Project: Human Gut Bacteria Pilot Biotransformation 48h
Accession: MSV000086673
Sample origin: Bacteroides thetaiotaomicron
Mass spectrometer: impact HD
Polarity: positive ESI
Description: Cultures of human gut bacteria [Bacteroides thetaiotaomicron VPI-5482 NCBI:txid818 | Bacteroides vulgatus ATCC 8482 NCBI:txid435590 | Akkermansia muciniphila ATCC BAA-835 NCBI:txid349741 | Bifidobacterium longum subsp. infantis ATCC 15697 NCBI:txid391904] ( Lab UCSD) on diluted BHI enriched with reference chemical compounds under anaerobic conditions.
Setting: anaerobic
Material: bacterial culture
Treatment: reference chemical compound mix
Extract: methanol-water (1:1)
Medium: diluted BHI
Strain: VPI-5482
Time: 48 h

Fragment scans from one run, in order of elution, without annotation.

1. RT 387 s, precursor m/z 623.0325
m/e  Abund
623.0319  100
558.0166  34
541.0073  7
540.0067  94
477.9879  33
475.9945  22
457.9841  6
455.9893  18
415.9731  13
413.9767  13
393.9698  19
373.9637  5
353.9540  6
351.9590  7
331.9527  10
329.9581  5
291.9405  5
287.9488  5

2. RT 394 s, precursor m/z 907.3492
m/e  Abund
907.3514  100
886.3679  1
247.1689  2
176.0656  2

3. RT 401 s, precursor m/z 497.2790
m/e  Abund
497.2775  18
495.3002  100
441.2136  6
413.2652  2
301.1367  3
176.0676  2
107.9674  3

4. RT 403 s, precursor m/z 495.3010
m/e  Abund
495.3004  100
441.2294  4
363.1719  7
184.8874  5
107.9679  6

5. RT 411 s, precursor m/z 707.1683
m/e  Abund
707.1692  100
705.4016  5
607.3895  4
361.0203  5
359.0322  5
358.0686  5
357.0683  11
356.0732  5
355.0681  6
337.1084  4
301.0580  4
299.0650  6
287.0045  6
285.0109  7
284.8162  6
268.9999  4
223.0637  11
107.9648  4

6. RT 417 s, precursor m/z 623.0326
m/e  Abund
623.0318  100
558.0172  31
541.0099  11
540.0056  95
478.9901  5
477.9903  36
475.9951  15
457.9821  6
455.9856  15
415.9756  16
413.9751  12
393.9705  15
353.9555  9
351.9568  6
331.9537  11
289.9469  5

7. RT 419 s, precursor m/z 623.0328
m/e  Abund
623.0323  94
558.0167  34
541.0084  8
540.0054  100
477.9872  25
475.9935  15
457.9774  4
455.9845  21
415.9734  17
413.9761  9
393.9710  14
351.9593  8
331.9521  8

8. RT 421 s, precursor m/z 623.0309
m/e  Abund
623.0333  100
558.0163  37
541.0069  11
540.0071  91
477.9886  31
475.9942  21
457.9830  4
455.9881  17
416.9565  5
415.9711  15
413.9752  13
395.9671  6
393.9702  18
373.9652  4
351.9581  6
331.9544  10
289.9444  5

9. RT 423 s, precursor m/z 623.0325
m/e  Abund
623.0308  100
602.0231  4
558.0177  30
541.0134  9
540.0056  88
478.9870  5
477.9894  31
475.9936  21
455.9871  15
415.9742  17
413.9782  15
393.9707  12
353.9580  6
351.9595  6
331.9521  9
289.9441  4

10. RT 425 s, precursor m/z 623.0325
m/e  Abund
623.0333  100
558.0172  36
541.0066  11
540.0063  89
477.9888  34
475.9932  17
457.9809  4
455.9900  19
415.9756  15
413.9774  8
393.9697  18
373.9646  5
351.9602  7
331.9534  12
329.9551  4
289.9417  6
284.8140  6
269.9395  4

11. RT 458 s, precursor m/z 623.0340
m/e  Abund
623.0312  100
621.4374  5
558.0151  36
542.0008  5
540.9923  6
540.0073  93
478.9926  5
477.9865  27
475.9927  25
457.9820  4
455.9875  13
415.9732  9
413.9722  8
393.9742  17
351.9591  10
331.9525  5
291.9254  5
107.9670  10

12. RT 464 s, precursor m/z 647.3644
m/e  Abund
647.3631  100
645.5428  4
608.4240  17
559.5315  5
196.9939  5
184.8889  9
107.9684  3

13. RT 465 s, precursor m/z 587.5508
m/e  Abund
587.5511  100
585.4963  2
580.9251  3
579.9308  5
547.8968  2
530.3904  2
519.2616  5
331.9360  2
318.9279  3
271.1147  2
237.1144  2
209.0794  3
196.9899  2
195.1007  2
184.8835  3
107.9694  2

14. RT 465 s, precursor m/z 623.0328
m/e  Abund
623.0336  100
621.4413  8
558.0157  19
540.0059  63
493.9995  6
477.9944  21
475.9906  13
457.9833  7
455.9868  9
415.9733  18
413.9795  15
393.9702  11
353.9590  6
351.9547  9
237.1102  7
196.9925  12
184.8913  7
123.0401  7

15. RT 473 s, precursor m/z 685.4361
m/e  Abund
685.4357  100
685.3471  1

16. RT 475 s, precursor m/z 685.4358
m/e  Abund
685.4362  100

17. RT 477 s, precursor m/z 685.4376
m/e  Abund
685.4370  100

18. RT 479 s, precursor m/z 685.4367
m/e  Abund
685.4366  100

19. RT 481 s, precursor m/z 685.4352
m/e  Abund
685.4352  100

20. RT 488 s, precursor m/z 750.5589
m/e  Abund
686.4406  14
685.4376  27
664.4698  5
663.4542  7
608.3993  10
607.3880  16
551.3270  12
495.2708  13
211.0994  6
196.9954  9
176.0666  8
137.0571  5
123.0401  5
107.9643  8
89.1181  5
88.1121  100
86.0975  38

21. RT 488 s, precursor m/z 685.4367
m/e  Abund
685.4366  100

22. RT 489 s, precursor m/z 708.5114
m/e  Abund
708.5134  6
665.4556  6
664.4568  36
663.4557  53
609.3957  12
608.3958  36
607.3942  100
553.3353  10
552.3297  27
551.3307  91
497.2696  6
496.2743  23
495.2647  69
440.2127  6
439.2093  10
196.9947  7
107.9676  7
104.9934  5

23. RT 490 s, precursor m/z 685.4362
m/e  Abund
685.4362  100

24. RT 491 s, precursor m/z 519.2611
m/e  Abund
519.2617  100
517.3920  4
270.3199  3
237.1096  4
181.0846  4
176.0680  7

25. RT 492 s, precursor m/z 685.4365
m/e  Abund
685.4363  100

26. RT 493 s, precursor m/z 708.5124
m/e  Abund
708.5098  6
687.4754  5
665.4642  15
664.4556  40
663.4553  80
609.4018  18
608.3969  37
607.3918  100
607.3314  4
553.3445  6
552.3317  51
551.3303  97
497.2837  4
496.2721  18
495.2647  83
440.2043  5
439.2042  10
196.9919  7

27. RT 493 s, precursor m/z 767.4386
m/e  Abund
687.4429  8
686.4391  39
685.4366  100
104.9924  3
103.1305  3
102.1275  30

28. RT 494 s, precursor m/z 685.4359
m/e  Abund
685.4361  100

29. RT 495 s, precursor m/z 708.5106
m/e  Abund
708.5120  3
687.4768  4
665.4559  9
664.4589  36
663.4532  73
609.3970  14
608.3942  31
607.3901  100
553.3327  8
552.3331  38
551.3297  93
497.2825  7
496.2691  25
495.2679  70
495.2177  3
439.2053  12
237.1548  4
196.9953  4

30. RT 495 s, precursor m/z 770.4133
m/e  Abund
688.4474  2
687.4422  12
686.4404  51
685.4369  100

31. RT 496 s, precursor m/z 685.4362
m/e  Abund
685.4361  100

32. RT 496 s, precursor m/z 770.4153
m/e  Abund
688.4551  2
687.4445  13
686.4404  45
685.4366  100

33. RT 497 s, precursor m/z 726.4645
m/e  Abund
688.4457  2
687.4436  12
686.4395  49
685.4360  100

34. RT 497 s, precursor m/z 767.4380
m/e  Abund
687.4417  8
686.4390  42
685.4364  100
104.9924  2
102.1278  23

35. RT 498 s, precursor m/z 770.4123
m/e  Abund
687.4443  13
686.4401  52
685.4341  100

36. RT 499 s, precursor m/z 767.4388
m/e  Abund
687.4440  9
686.4390  40
685.4346  100
102.1277  22

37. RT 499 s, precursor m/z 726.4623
m/e  Abund
687.4417  12
686.4381  47
685.4351  100

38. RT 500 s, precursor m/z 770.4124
m/e  Abund
688.4485  2
687.4433  14
686.4388  52
685.4361  100

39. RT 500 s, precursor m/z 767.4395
m/e  Abund
687.4442  7
686.4368  37
685.4355  100
102.1274  21

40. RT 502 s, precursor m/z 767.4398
m/e  Abund
687.4438  9
686.4401  38
685.4354  100
102.1280  21

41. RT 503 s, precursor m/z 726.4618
m/e  Abund
687.4426  12
686.4401  48
685.4362  100

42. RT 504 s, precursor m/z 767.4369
m/e  Abund
687.4403  10
686.4405  43
685.4355  100
103.1302  2
102.1277  25

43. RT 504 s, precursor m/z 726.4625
m/e  Abund
687.4423  11
686.4389  48
685.4355  100

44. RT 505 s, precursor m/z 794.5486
m/e  Abund
685.4326  11
665.4623  8
664.4557  59
663.4538  69
609.4061  10
608.3948  36
607.3925  100
553.3416  4
552.3304  21
551.3296  68
496.2640  11
495.2713  40
209.0790  4
137.1123  5
132.1360  25
132.1021  51
130.1554  6
130.0669  7

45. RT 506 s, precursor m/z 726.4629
m/e  Abund
687.4419  11
686.4387  46
685.4348  100

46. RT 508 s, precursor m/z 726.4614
m/e  Abund
687.4437  12
686.4397  47
685.4358  100

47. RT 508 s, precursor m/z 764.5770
m/e  Abund
703.4448  3
687.4404  9
686.4425  20
685.4355  100
103.1302  5
102.1278  49
101.1120  2
100.1135  3

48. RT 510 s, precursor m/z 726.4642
m/e  Abund
687.4433  11
686.4405  48
685.4366  100

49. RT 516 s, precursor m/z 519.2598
m/e  Abund
519.2614  100
517.3745  4
245.0805  3
237.1155  4
177.0867  3
176.0641  7
151.0749  3
123.0407  5
107.9676  7

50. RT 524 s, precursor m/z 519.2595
m/e  Abund
519.2609  100
517.3788  6
347.1440  4
197.0821  8
176.0692  8
123.0419  5

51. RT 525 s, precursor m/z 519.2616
m/e  Abund
519.2626  100
517.3780  8
251.1321  4
177.0142  4
176.0660  9
123.0443  3

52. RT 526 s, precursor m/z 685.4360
m/e  Abund
685.4359  100

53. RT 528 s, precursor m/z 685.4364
m/e  Abund
685.4360  100

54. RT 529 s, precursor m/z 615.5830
m/e  Abund
615.5798  100
613.4380  3
613.3105  3
359.1312  3
237.1179  4
223.0910  3
181.0858  3
176.0649  5
123.0418  4

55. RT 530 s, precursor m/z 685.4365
m/e  Abund
685.4367  100

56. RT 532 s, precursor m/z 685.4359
m/e  Abund
685.4357  100

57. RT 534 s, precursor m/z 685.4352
m/e  Abund
685.4352  100

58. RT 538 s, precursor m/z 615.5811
m/e  Abund
615.5812  100
613.4691  2
613.3568  3
369.1910  2
318.9144  2
237.1101  3
209.0757  2
196.9882  2
137.0597  2
123.0425  2
121.0621  2

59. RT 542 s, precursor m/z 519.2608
m/e  Abund
519.2626  100
517.3679  6
271.1207  4
237.1100  2
209.0807  2
176.0655  10
137.0562  2

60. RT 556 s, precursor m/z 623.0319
m/e  Abund
623.0327  100
558.0138  39
541.0135  14
540.0054  92
477.9871  30
475.9926  15
455.9881  17
415.9693  7
413.9772  10
395.9653  8
393.9718  16
351.9587  9
331.9515  7
290.9270  8
289.9467  6
245.9361  8
184.8878  9
107.9661  7
